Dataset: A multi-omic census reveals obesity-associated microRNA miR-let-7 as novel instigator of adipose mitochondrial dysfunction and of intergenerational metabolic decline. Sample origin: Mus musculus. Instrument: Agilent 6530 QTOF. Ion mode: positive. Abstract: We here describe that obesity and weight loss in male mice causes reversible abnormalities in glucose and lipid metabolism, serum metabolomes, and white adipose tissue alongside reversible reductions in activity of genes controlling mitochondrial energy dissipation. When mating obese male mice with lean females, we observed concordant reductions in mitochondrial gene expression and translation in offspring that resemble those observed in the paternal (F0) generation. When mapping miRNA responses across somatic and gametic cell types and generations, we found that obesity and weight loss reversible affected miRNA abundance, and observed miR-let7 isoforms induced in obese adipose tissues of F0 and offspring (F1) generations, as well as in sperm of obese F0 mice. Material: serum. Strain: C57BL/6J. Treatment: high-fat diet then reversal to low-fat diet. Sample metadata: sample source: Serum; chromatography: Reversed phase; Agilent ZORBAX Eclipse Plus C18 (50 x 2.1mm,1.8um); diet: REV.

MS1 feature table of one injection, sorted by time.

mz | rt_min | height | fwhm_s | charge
595.570 | 4.30 | 1.5e3 | 2 | -
594.819 | 4.30 | 3.0e3 | 3 | -
116.976 | 4.30 | 1.1e3 | 25 | -
800.423 | 4.30 | 7.0e2 | 2 | -
125.986 | 4.31 | 3.3e3 | 27 | -
652.794 | 4.31 | 1.4e3 | 2 | 2
336.137 | 4.31 | 9.0e2 | 2 | -
325.146 | 4.31 | 3.6e3 | 2 | 2
114.089 | 4.31 | 2.1e3 | 5 | -
665.257 | 4.31 | 1.5e3 | 2 | -
411.186 | 4.31 | 1.1e3 | 2 | -
671.263 | 4.31 | 1.0e3 | 1 | 1
155.072 | 4.31 | 9.9e2 | 1 | -
360.211 | 4.32 | 1.4e3 | 1 | -
257.101 | 4.32 | 9.9e2 | 2 | -
146.979 | 4.32 | 7.4e2 | 5 | -
61.036 | 4.32 | 7.3e2 | 3 | -
669.016 | 4.32 | 1.1e3 | 3 | -
90.009 | 4.32 | 9.4e2 | 13 | -
195.992 | 4.32 | 6.8e2 | 7 | -
145.045 | 4.33 | 7.9e2 | 3 | -
179.125 | 4.33 | 7.7e2 | 3 | -
291.123 | 4.33 | 7.2e2 | 1 | -
802.629 | 4.33 | 1.3e3 | 3 | -
254.164 | 4.33 | 1.1e3 | 2 | -
802.823 | 4.33 | 8.9e2 | 2 | -
1002.777 | 4.33 | 7.4e2 | 3 | -
517.291 | 4.33 | 7.2e2 | 2 | -
668.857 | 4.34 | 1.4e3 | 2 | 2
802.431 | 4.34 | 1.0e3 | 3 | -
136.054 | 4.34 | 9.3e2 | 4 | -
1003.024 | 4.34 | 7.6e2 | 3 | -
375.156 | 4.34 | 1.3e3 | 2 | -
110.012 | 4.34 | 1.2e3 | 14 | -
669.025 | 4.34 | 1.2e3 | 3 | -
192.101 | 4.35 | 1.1e3 | 2 | -
305.152 | 4.35 | 7.5e2 | 4 | -
276.065 | 4.36 | 4.2e3 | 3 | -
245.186 | 4.36 | 2.9e3 | 2 | -
765.374 | 4.36 | 2.0e3 | 2 | 1
169.083 | 4.36 | 7.7e2 | 3 | -
369.160 | 4.36 | 7.6e2 | 3 | -
344.680 | 4.36 | 3.8e3 | 2 | -
377.177 | 4.37 | 4.1e3 | 2 | 1
130.009 | 4.37 | 1.8e3 | 32 | -
125.060 | 4.37 | 1.5e3 | 2 | -
145.046 | 4.37 | 1.3e3 | 9 | -
401.274 | 4.37 | 1.2e3 | 2 | -
194.139 | 4.37 | 1.2e3 | 3 | -
238.106 | 4.37 | 9.1e2 | 4 | -
172.959 | 4.37 | 7.8e2 | 3 | -
709.281 | 4.37 | 7.7e2 | 2 | -
105.037 | 4.37 | 1.7e3 | 3 | -
179.991 | 4.37 | 1.5e3 | 10 | -
207.066 | 4.37 | 1.4e3 | 2 | -
110.016 | 4.37 | 9.7e2 | 6 | -
121.139 | 4.38 | 3.5e3 | 16 | -
860.434 | 4.38 | 2.6e3 | 2 | 1
76.040 | 4.38 | 4.1e3 | 2 | -
226.144 | 4.38 | 3.3e3 | 2 | -
284.172 | 4.38 | 3.0e3 | 2 | -
391.158 | 4.38 | 2.8e3 | 2 | -
289.128 | 4.38 | 2.7e3 | 2 | 1
453.212 | 4.38 | 2.7e3 | 3 | -
188.071 | 4.38 | 1.8e3 | 2 | -
385.763 | 4.38 | 1.7e3 | 1 | -
134.061 | 4.38 | 1.7e3 | 4 | -
428.189 | 4.38 | 1.7e3 | 2 | -
309.032 | 4.38 | 1.1e3 | 2 | -
345.988 | 4.38 | 8.7e2 | 2 | -
363.161 | 4.38 | 8.4e2 | 2 | -
581.536 | 4.38 | 7.0e2 | 1 | -
278.143 | 4.39 | 3.5e3 | 2 | -
114.070 | 4.39 | 2.5e3 | 3 | -
386.209 | 4.39 | 1.9e3 | 4 | -
342.191 | 4.39 | 1.2e3 | 3 | -
308.964 | 4.39 | 1.2e3 | 2 | -
156.042 | 4.39 | 8.8e2 | 11 | -
124.086 | 4.39 | 7.7e2 | 2 | -
256.029 | 4.39 | 7.2e2 | 2 | -
105.035 | 4.40 | 2.2e3 | 4 | -
349.990 | 4.40 | 8.0e2 | 2 | -
380.162 | 4.41 | 2.0e3 | 2 | 2
377.160 | 4.41 | 1.6e3 | 2 | -
309.129 | 4.41 | 1.1e3 | 4 | -
77.040 | 4.41 | 9.7e2 | 2 | -
183.100 | 4.41 | 8.6e2 | 5 | -
116.069 | 4.41 | 7.6e2 | 3 | -
732.376 | 4.41 | 2.9e3 | 2 | 1
306.139 | 4.41 | 1.7e3 | 2 | -
737.337 | 4.41 | 1.5e3 | 2 | -
715.345 | 4.41 | 1.3e3 | 2 | -
358.679 | 4.41 | 1.2e3 | 2 | -
388.250 | 4.41 | 1.1e3 | 3 | -
136.050 | 4.41 | 1.0e3 | 2 | -
535.606 | 4.42 | 2.9e3 | 2 | 3
267.045 | 4.42 | 2.2e3 | 1 | -
106.086 | 4.42 | 1.8e3 | 25 | -
258.168 | 4.42 | 1.7e3 | 2 | -
813.892 | 4.42 | 1.3e3 | 2 | -
512.579 | 4.42 | 1.2e3 | 3 | 3
345.151 | 4.42 | 9.7e2 | 3 | -
156.045 | 4.42 | 9.6e2 | 8 | -
127.111 | 4.42 | 4.2e3 | 2 | -
429.230 | 4.42 | 3.3e3 | 2 | 1
467.190 | 4.42 | 3.1e3 | 2 | -
343.138 | 4.42 | 2.6e3 | 2 | -
175.035 | 4.42 | 2.1e3 | 3 | -
226.015 | 4.42 | 1.2e3 | 3 | -
242.061 | 4.42 | 9.8e2 | 2 | -
274.185 | 4.42 | 7.8e2 | 2 | -
263.173 | 4.43 | 1.1e3 | 2 | -
238.111 | 4.43 | 1.1e3 | 4 | -
226.019 | 4.43 | 8.4e2 | 2 | -
319.171 | 4.43 | 3.3e3 | 2 | 1
297.189 | 4.43 | 1.4e3 | 2 | -
213.109 | 4.43 | 1.2e3 | 3 | -
226.141 | 4.43 | 1.1e3 | 3 | -
175.130 | 4.43 | 1.1e3 | 3 | -
239.134 | 4.43 | 1.0e3 | 2 | -
97.064 | 4.43 | 6.8e2 | 6 | -
261.983 | 4.44 | 1.3e3 | 2 | -
150.023 | 4.44 | 8.1e2 | 3 | -
374.223 | 4.44 | 7.2e2 | 3 | -
421.206 | 4.44 | 2.1e3 | 2 | -
459.281 | 4.44 | 2.0e3 | 2 | -
723.701 | 4.44 | 1.2e3 | 2 | 3
670.388 | 4.44 | 7.4e2 | 2 | -
391.181 | 4.45 | 4.2e3 | 2 | -
380.193 | 4.45 | 2.5e3 | 2 | -
497.231 | 4.45 | 1.6e3 | 2 | -
417.252 | 4.45 | 1.1e3 | 2 | -
776.400 | 4.45 | 1.1e3 | 2 | -
309.138 | 4.45 | 8.2e2 | 3 | -
223.990 | 4.46 | 1.4e3 | 13 | -
90.007 | 4.46 | 1.0e3 | 9 | -
98.983 | 4.46 | 8.8e2 | 16 | -
261.125 | 4.46 | 8.4e2 | 3 | -
284.150 | 4.46 | 8.2e2 | 2 | -
82.022 | 4.46 | 6.9e2 | 2 | -
210.170 | 4.46 | 4.0e3 | 4 | 1
497.134 | 4.46 | 2.9e3 | 2 | -
231.101 | 4.46 | 1.7e3 | 3 | -
328.196 | 4.46 | 1.7e3 | 4 | -
435.186 | 4.46 | 1.6e3 | 2 | -
519.119 | 4.46 | 9.9e2 | 2 | -
207.985 | 4.46 | 7.2e2 | 4 | -
117.091 | 4.47 | 3.3e3 | 4 | -
275.107 | 4.47 | 1.9e3 | 3 | -
59.055 | 4.47 | 1.7e3 | 5 | -
430.228 | 4.47 | 1.6e3 | 3 | -
419.314 | 4.47 | 9.9e2 | 16 | -
298.125 | 4.47 | 2.7e3 | 2 | -
61.039 | 4.47 | 1.2e3 | 9 | -
465.199 | 4.47 | 9.4e2 | 3 | -
130.047 | 4.47 | 8.5e2 | 3 | -
405.174 | 4.48 | 3.3e3 | 2 | -
136.053 | 4.48 | 1.4e3 | 4 | -
115.076 | 4.48 | 2.1e3 | 4 | -
511.214 | 4.48 | 1.5e3 | 3 | -
473.261 | 4.48 | 1.4e3 | 1 | 1
171.099 | 4.48 | 1.2e3 | 7 | -
333.154 | 4.48 | 1.1e3 | 4 | -
178.121 | 4.48 | 1.0e3 | 9 | -
154.970 | 4.48 | 8.3e2 | 2 | -
517.219 | 4.49 | 1.8e3 | 2 | -
757.387 | 4.49 | 1.4e3 | 4 | -
883.109 | 4.49 | 1.3e3 | 3 | 3
757.099 | 4.49 | 1.2e3 | 2 | -
413.200 | 4.49 | 3.6e3 | 2 | 2
883.284 | 4.49 | 2.1e3 | 3 | 3
757.531 | 4.49 | 1.5e3 | 2 | -
883.124 | 4.49 | 1.2e3 | 2 | 3
314.157 | 4.49 | 1.1e3 | 2 | -
402.703 | 4.49 | 7.5e2 | 1 | -
332.204 | 4.49 | 7.3e2 | 3 | -
149.119 | 4.49 | 7.2e2 | 3 | -
599.338 | 4.50 | 1.3e3 | 2 | -
77.039 | 4.50 | 1.3e3 | 2 | -
757.238 | 4.50 | 1.1e3 | 3 | -
279.169 | 4.50 | 3.6e3 | 2 | -
541.256 | 4.50 | 8.6e2 | 2 | -
432.274 | 4.50 | 7.5e2 | 3 | -
140.068 | 4.51 | 3.0e3 | 13 | -
316.212 | 4.51 | 1.7e3 | 2 | -
172.956 | 4.51 | 9.5e2 | 20 | -
460.273 | 4.52 | 3.9e3 | 2 | 1
60.045 | 4.52 | 2.5e3 | 18 | -
114.070 | 4.52 | 2.5e3 | 2 | -
301.127 | 4.52 | 1.1e3 | 1 | -
217.109 | 4.52 | 8.9e2 | 3 | -
254.137 | 4.52 | 2.0e3 | 2 | -
101.078 | 4.52 | 1.8e3 | 27 | -
100.156 | 4.52 | 9.0e2 | 19 | -
504.262 | 4.52 | 8.4e2 | 2 | -
235.143 | 4.52 | 7.6e2 | 3 | -
121.140 | 4.53 | 3.4e3 | 24 | -
432.734 | 4.53 | 3.1e3 | 3 | 2
276.179 | 4.53 | 2.0e3 | 2 | -
136.049 | 4.53 | 1.6e3 | 8 | -
299.157 | 4.53 | 9.1e2 | 3 | -
474.253 | 4.53 | 1.7e3 | 1 | -
223.988 | 4.53 | 9.5e2 | 5 | -
374.232 | 4.53 | 8.7e2 | 2 | -
435.212 | 4.54 | 2.0e3 | 3 | -
110.016 | 4.54 | 1.1e3 | 5 | -
169.120 | 4.54 | 1.0e3 | 4 | -
434.190 | 4.54 | 9.9e2 | 3 | -
931.963 | 4.54 | 9.1e2 | 1 | -
555.243 | 4.54 | 7.2e2 | 2 | -
539.266 | 4.54 | 3.7e3 | 2 | -
584.275 | 4.54 | 1.8e3 | 2 | 1
775.385 | 4.54 | 1.7e3 | 3 | 1
444.244 | 4.55 | 3.5e3 | 2 | -
449.199 | 4.55 | 2.0e3 | 2 | -
42.034 | 4.55 | 1.5e3 | 4 | -
462.270 | 4.55 | 8.9e2 | 4 | -
301.131 | 4.55 | 8.2e2 | 3 | -
569.315 | 4.55 | 3.4e3 | 2 | 1
982.987 | 4.55 | 3.1e3 | 2 | -
982.742 | 4.55 | 2.5e3 | 2 | 2
983.230 | 4.55 | 2.4e3 | 3 | -
924.014 | 4.55 | 1.4e3 | 17 | -
309.130 | 4.55 | 9.2e2 | 2 | -
159.004 | 4.55 | 9.0e2 | 4 | -
217.134 | 4.55 | 8.3e2 | 2 | -
149.986 | 4.55 | 7.2e2 | 6 | -
990.975 | 4.55 | 7.0e2 | 3 | -
976.993 | 4.56 | 3.2e3 | 3 | -
216.139 | 4.56 | 2.8e3 | 2 | -
983.495 | 4.56 | 1.4e3 | 3 | -
990.723 | 4.56 | 9.5e2 | 1 | 2
134.027 | 4.57 | 2.7e3 | 2 | -
982.481 | 4.57 | 1.2e3 | 2 | -
780.895 | 4.57 | 1.1e3 | 2 | -
988.234 | 4.57 | 7.7e2 | 3 | -
978.758 | 4.57 | 7.5e2 | 2 | -
65.019 | 4.57 | 7.1e2 | 6 | -
905.830 | 4.57 | 2.4e3 | 3 | -
454.744 | 4.57 | 1.8e3 | 2 | -
504.300 | 4.57 | 1.6e3 | 2 | -
781.385 | 4.57 | 1.1e3 | 2 | 2
195.995 | 4.57 | 8.4e2 | 26 | -
646.885 | 4.57 | 7.6e2 | 3 | -
188.128 | 4.58 | 3.6e3 | 2 | -
754.190 | 4.58 | 1.9e3 | 2 | -
372.224 | 4.58 | 1.3e3 | 4 | -
374.225 | 4.58 | 8.2e2 | 4 | -
646.868 | 4.58 | 8.0e2 | 2 | -
905.028 | 4.58 | 3.6e3 | 3 | -
904.832 | 4.58 | 1.6e3 | 3 | -
110.012 | 4.58 | 9.8e2 | 2 | -
647.029 | 4.58 | 7.6e2 | 2 | -
346.187 | 4.59 | 2.5e3 | 2 | -
175.033 | 4.59 | 1.6e3 | 2 | -
357.154 | 4.59 | 1.5e3 | 2 | -
830.437 | 4.59 | 1.2e3 | 2 | -
518.280 | 4.59 | 9.5e2 | 2 | -
583.293 | 4.60 | 2.1e3 | 2 | -
402.266 | 4.60 | 1.3e3 | 2 | -
242.072 | 4.60 | 1.2e3 | 3 | -
368.170 | 4.60 | 8.3e2 | 2 | -
146.981 | 4.60 | 1.1e3 | 22 | -
614.341 | 4.60 | 1.0e3 | 2 | -
525.130 | 4.61 | 4.2e3 | 2 | -
116.071 | 4.61 | 3.3e3 | 4 | -
204.123 | 4.61 | 3.2e3 | 3 | -
488.268 | 4.61 | 2.3e3 | 2 | -
316.988 | 4.61 | 1.7e3 | 2 | -
493.228 | 4.61 | 1.2e3 | 2 | -
179.511 | 4.61 | 1.1e3 | 1 | -
307.033 | 4.61 | 1.0e3 | 3 | -
199.095 | 4.61 | 7.1e2 | 4 | -
301.020 | 4.62 | 2.2e3 | 2 | -
165.090 | 4.62 | 2.2e3 | 3 | -
158.959 | 4.62 | 1.3e3 | 3 | -
77.039 | 4.62 | 1.2e3 | 2 | -
333.031 | 4.62 | 8.7e2 | 2 | -
227.118 | 4.62 | 8.2e2 | 4 | -
239.090 | 4.62 | 6.9e2 | 2 | -
924.016 | 4.62 | 1.2e3 | 10 | -
733.900 | 4.62 | 1.0e3 | 3 | 2
183.102 | 4.62 | 1.0e3 | 5 | -
103.956 | 4.62 | 7.6e2 | 9 | -
326.160 | 4.63 | 2.7e3 | 1 | -
174.112 | 4.63 | 1.3e3 | 2 | -
136.055 | 4.63 | 8.7e2 | 3 | -
302.179 | 4.63 | 8.6e2 | 2 | -
128.106 | 4.63 | 7.1e2 | 2 | -
247.104 | 4.63 | 7.1e2 | 3 | -
179.994 | 4.63 | 1.1e3 | 3 | -
754.867 | 4.63 | 9.2e2 | 1 | -
154.968 | 4.63 | 8.1e2 | 10 | -
327.157 | 4.63 | 7.6e2 | 2 | -
207.060 | 4.63 | 7.3e2 | 2 | -
319.141 | 4.64 | 3.8e3 | 2 | -
316.213 | 4.64 | 2.6e3 | 1 | 1
622.365 | 4.64 | 2.0e3 | 2 | 1
336.165 | 4.64 | 1.5e3 | 2 | -
143.105 | 4.64 | 1.3e3 | 2 | -
627.319 | 4.64 | 1.2e3 | 2 | -
59.061 | 4.64 | 9.0e2 | 8 | -
657.369 | 4.64 | 9.0e2 | 2 | 1
172.953 | 4.64 | 7.3e2 | 5 | -
416.142 | 4.64 | 7.0e2 | 1 | -
453.345 | 4.65 | 1.2e3 | 2 | -
475.324 | 4.65 | 1.1e3 | 2 | -
123.115 | 4.65 | 9.8e2 | 4 | -
943.989 | 4.65 | 9.6e2 | 19 | -
627.976 | 4.65 | 2.2e3 | 2 | 3
952.442 | 4.65 | 1.0e3 | 2 | 2
282.169 | 4.66 | 1.5e3 | 2 | -
449.182 | 4.66 | 1.2e3 | 2 | -
632.347 | 4.67 | 1.0e3 | 2 | -
223.989 | 4.67 | 9.6e2 | 4 | -
130.047 | 4.67 | 7.7e2 | 2 | -
229.041 | 4.68 | 3.6e3 | 8 | 1
81.070 | 4.68 | 1.9e3 | 3 | -
158.964 | 4.68 | 1.3e3 | 8 | -
76.040 | 4.68 | 2.7e3 | 2 | -
1045.537 | 4.68 | 1.7e3 | 2 | 1
145.045 | 4.68 | 1.1e3 | 10 | -
109.077 | 4.68 | 9.1e2 | 5 | -
216.071 | 4.68 | 8.4e2 | 2 | -
144.982 | 4.69 | 2.2e3 | 26 | -
696.436 | 4.69 | 2.0e3 | 2 | 1
359.713 | 4.69 | 1.3e3 | 2 | -
666.394 | 4.69 | 1.2e3 | 2 | -
179.991 | 4.69 | 1.1e3 | 8 | -
284.148 | 4.69 | 9.1e2 | 1 | -
523.269 | 4.69 | 8.2e2 | 3 | -
109.097 | 4.69 | 7.9e2 | 3 | -
169.085 | 4.69 | 2.4e3 | 3 | -
136.050 | 4.69 | 1.2e3 | 3 | -
352.167 | 4.70 | 2.6e3 | 2 | 1
169.087 | 4.70 | 1.9e3 | 2 | -
207.060 | 4.70 | 1.5e3 | 6 | -
83.060 | 4.70 | 9.5e2 | 2 | -
172.957 | 4.70 | 7.1e2 | 3 | -
132.101 | 4.70 | 2.5e3 | 2 | -
128.108 | 4.70 | 2.1e3 | 2 | -
156.101 | 4.70 | 2.0e3 | 2 | -
209.081 | 4.70 | 1.9e3 | 2 | -
827.398 | 4.70 | 9.7e2 | 2 | -
279.158 | 4.70 | 7.2e2 | 3 | -
474.288 | 4.71 | 3.7e3 | 2 | -
947.563 | 4.71 | 2.1e3 | 2 | 1
239.132 | 4.71 | 1.5e3 | 2 | -
282.111 | 4.71 | 1.3e3 | 2 | -
204.121 | 4.71 | 9.1e2 | 3 | -
800.852 | 4.71 | 2.2e3 | 2 | 2
109.101 | 4.72 | 1.8e3 | 5 | -
379.247 | 4.72 | 1.5e3 | 2 | -
740.464 | 4.72 | 1.4e3 | 2 | -
216.124 | 4.72 | 1.3e3 | 3 | -
330.204 | 4.72 | 9.9e2 | 2 | -
238.107 | 4.72 | 7.5e2 | 2 | -
290.160 | 4.73 | 4.0e3 | 2 | -
417.131 | 4.73 | 1.3e3 | 3 | -
271.148 | 4.73 | 1.1e3 | 4 | -
328.118 | 4.73 | 2.1e3 | 2 | -
324.995 | 4.73 | 1.3e3 | 3 | -
190.033 | 4.73 | 8.8e2 | 5 | -
232.986 | 4.73 | 7.9e2 | 3 | -
274.180 | 4.74 | 2.6e3 | 2 | -
371.136 | 4.74 | 2.4e3 | 3 | -
116.071 | 4.74 | 9.5e2 | 3 | -
309.022 | 4.74 | 8.9e2 | 2 | -
331.139 | 4.74 | 7.8e2 | 3 | -
127.111 | 4.74 | 1.8e3 | 5 | -
270.042 | 4.74 | 1.7e3 | 3 | -
309.130 | 4.74 | 1.0e3 | 3 | -
130.048 | 4.74 | 7.7e2 | 2 | -
157.086 | 4.75 | 2.9e3 | 2 | -
419.312 | 4.75 | 7.6e2 | 7 | -
401.263 | 4.75 | 1.9e3 | 1 | 2
924.007 | 4.75 | 1.2e3 | 2 | -
341.126 | 4.75 | 1.1e3 | 3 | -
158.960 | 4.75 | 1.1e3 | 2 | -
223.989 | 4.75 | 8.6e2 | 4 | -
157.167 | 4.75 | 7.3e2 | 3 | -
136.050 | 4.75 | 7.1e2 | 3 | -
103.956 | 4.75 | 7.0e2 | 5 | -
784.485 | 4.75 | 6.8e2 | 1 | -
204.124 | 4.76 | 1.2e3 | 4 | -
122.964 | 4.76 | 1.1e3 | 12 | -
403.742 | 4.76 | 7.8e2 | 2 | -
373.104 | 4.76 | 2.8e3 | 2 | -
125.987 | 4.76 | 2.3e3 | 4 | -
351.121 | 4.76 | 1.8e3 | 2 | -
182.191 | 4.76 | 1.8e3 | 2 | -
255.120 | 4.76 | 1.4e3 | 3 | -
310.161 | 4.76 | 1.2e3 | 4 | -
146.979 | 4.76 | 1.0e3 | 8 | -
110.014 | 4.76 | 9.0e2 | 2 | -
114.067 | 4.77 | 2.7e3 | 17 | -
483.139 | 4.77 | 1.4e3 | 1 | -
461.160 | 4.77 | 1.3e3 | 3 | -
297.156 | 4.77 | 1.1e3 | 3 | -
97.967 | 4.77 | 9.5e2 | 5 | -
